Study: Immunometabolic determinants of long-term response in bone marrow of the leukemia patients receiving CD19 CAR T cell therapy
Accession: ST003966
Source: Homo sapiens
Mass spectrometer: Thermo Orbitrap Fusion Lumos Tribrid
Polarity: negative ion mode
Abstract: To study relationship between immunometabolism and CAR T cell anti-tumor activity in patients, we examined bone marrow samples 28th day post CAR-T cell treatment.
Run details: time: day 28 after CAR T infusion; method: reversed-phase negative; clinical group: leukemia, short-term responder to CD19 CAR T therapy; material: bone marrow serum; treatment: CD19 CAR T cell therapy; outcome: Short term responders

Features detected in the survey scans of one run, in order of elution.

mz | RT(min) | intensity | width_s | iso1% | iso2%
307.8561 | 13.48 | 2.8e6 | 15 | 6 | -
132.8679 | 13.48 | 2.3e6 | 14 | - | -
134.8653 | 13.48 | 2.0e6 | 12 | - | -
235.9261 | 13.51 | 1.2e7 | 25 | 4 | -
145.9308 | 13.51 | 2.6e6 | 27 | - | -
352.8537 | 13.52 | 1.5e6 | 21 | 8 | -
225.8974 | 13.56 | 2.6e6 | 13 | 3 | 33
215.8684 | 13.57 | 1.6e6 | 13 | - | -
129.9363 | 13.62 | 2.6e6 | 12 | - | -
173.9262 | 13.62 | 2.0e6 | 12 | - | -
119.9074 | 13.63 | 1.4e6 | 9 | - | -
197.8080 | 13.80 | 1.7e7 | 2 | 2 | 47
195.8111 | 13.80 | 1.4e7 | 2 | 2 | -
205.8397 | 13.80 | 3.9e6 | 3 | - | -
207.8367 | 13.80 | 3.8e6 | 3 | - | -
297.7335 | 13.80 | 1.7e6 | 3 | 13 | 55
201.8021 | 13.80 | 1.7e6 | 2 | - | -
295.7366 | 13.80 | 1.4e6 | 3 | 12 | -
341.7190 | 13.82 | 1.4e6 | 5 | 25 | 65
117.9283 | 13.83 | 1.3e7 | 3 | 8 | -
134.8946 | 13.83 | 4.1e6 | 17 | - | -
199.8510 | 13.83 | 1.4e6 | 15 | - | -
216.8537 | 13.84 | 1.6e7 | 5 | - | -
316.7791 | 13.84 | 4.3e6 | 5 | 30 | 12
217.8539 | 13.84 | 3.6e6 | 6 | 5 | 5
200.8589 | 13.84 | 1.7e6 | 6 | - | -
214.8594 | 13.84 | 1.6e6 | 6 | - | -
116.9284 | 13.85 | 1.1e8 | 12 | 0 | 3
117.9281 | 13.85 | 1.3e7 | 2 | 8 | -
115.9210 | 13.85 | 6.0e6 | 20 | 13 | -
114.9343 | 13.85 | 5.2e6 | 12 | - | -
132.9234 | 13.85 | 2.8e6 | 20 | - | -
287.7759 | 13.85 | 1.9e6 | 7 | 25 | 6
256.8464 | 13.85 | 1.7e6 | 9 | - | -
387.7014 | 13.85 | 1.4e6 | 5 | 37 | 13
100.9336 | 13.86 | 4.9e6 | 20 | - | -
261.8509 | 13.86 | 4.4e6 | 18 | 13 | 3
144.9235 | 13.86 | 4.0e6 | 20 | - | -
352.8537 | 13.98 | 1.7e6 | 27 | 9 | 3
129.9364 | 13.99 | 1.5e6 | 27 | - | -
207.9312 | 14.04 | 2.2e6 | 53 | - | -
225.8974 | 14.05 | 1.4e6 | 56 | - | -
174.9561 | 14.25 | 1.7e6 | 62 | - | -
172.9372 | 14.64 | 1.7e6 | 59 | - | -
198.9364 | 14.81 | 9.0e6 | 58 | - | -
170.9416 | 14.88 | 1.5e6 | 58 | - | -
